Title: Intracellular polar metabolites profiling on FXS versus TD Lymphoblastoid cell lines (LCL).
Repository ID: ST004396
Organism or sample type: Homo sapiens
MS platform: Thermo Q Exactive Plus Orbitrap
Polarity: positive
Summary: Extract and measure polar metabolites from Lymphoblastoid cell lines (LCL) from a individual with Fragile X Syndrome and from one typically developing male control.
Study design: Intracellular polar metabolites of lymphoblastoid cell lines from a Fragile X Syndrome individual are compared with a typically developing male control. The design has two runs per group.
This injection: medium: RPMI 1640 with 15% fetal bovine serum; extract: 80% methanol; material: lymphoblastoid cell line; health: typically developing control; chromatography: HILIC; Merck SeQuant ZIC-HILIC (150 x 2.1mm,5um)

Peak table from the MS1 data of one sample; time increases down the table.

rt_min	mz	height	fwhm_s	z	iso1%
2.37	748.618	1.2e5	26	-	-
2.40	160.043	3.0e5	7	-	-
2.40	149.096	2.7e5	7	-	-
2.40	349.183	2.2e5	6	-	-
2.40	187.094	2.1e5	9	-	-
2.40	365.157	1.8e5	9	-	-
2.40	111.117	1.4e5	7	-	-
2.40	171.138	9.7e4	13	-	-
2.40	142.086	8.0e4	33	-	-
2.42	650.334	3.5e5	10	-	-
2.42	188.092	3.0e5	6	-	-
2.42	196.097	2.8e5	9	-	-
2.42	281.095	2.4e5	6	-	-
2.42	305.157	2.3e5	6	-	-
2.42	398.254	1.4e5	11	-	-
2.42	184.061	1.1e5	6	-	-
2.42	815.697	1.0e5	29	-	-
2.42	245.186	9.6e4	9	-	-
2.42	324.149	9.6e4	9	-	-
2.42	469.255	8.7e4	10	-	-
2.42	313.176	6.5e4	54	-	-
2.44	216.160	3.5e5	6	-	-
2.44	315.144	2.7e5	7	-	-
2.44	342.172	2.7e5	6	-	-
2.44	626.262	2.5e5	6	-	-
2.44	189.094	2.5e5	6	-	-
2.44	474.415	2.3e5	7	-	-
2.44	258.170	2.3e5	6	-	-
2.44	261.131	2.2e5	6	-	-
2.44	207.105	2.2e5	6	-	-
2.44	420.149	2.1e5	7	-	-
2.44	206.103	1.6e5	6	-	-
2.44	402.233	1.5e5	6	-	-
2.44	573.238	1.4e5	6	-	-
2.44	211.096	1.3e5	9	-	-
2.44	174.149	1.2e5	16	-	-
2.44	186.113	1.0e5	40	-	-
2.44	106.066	9.3e4	23	-	-
2.44	386.217	8.4e4	11	-	-
2.44	121.065	7.7e4	14	-	-
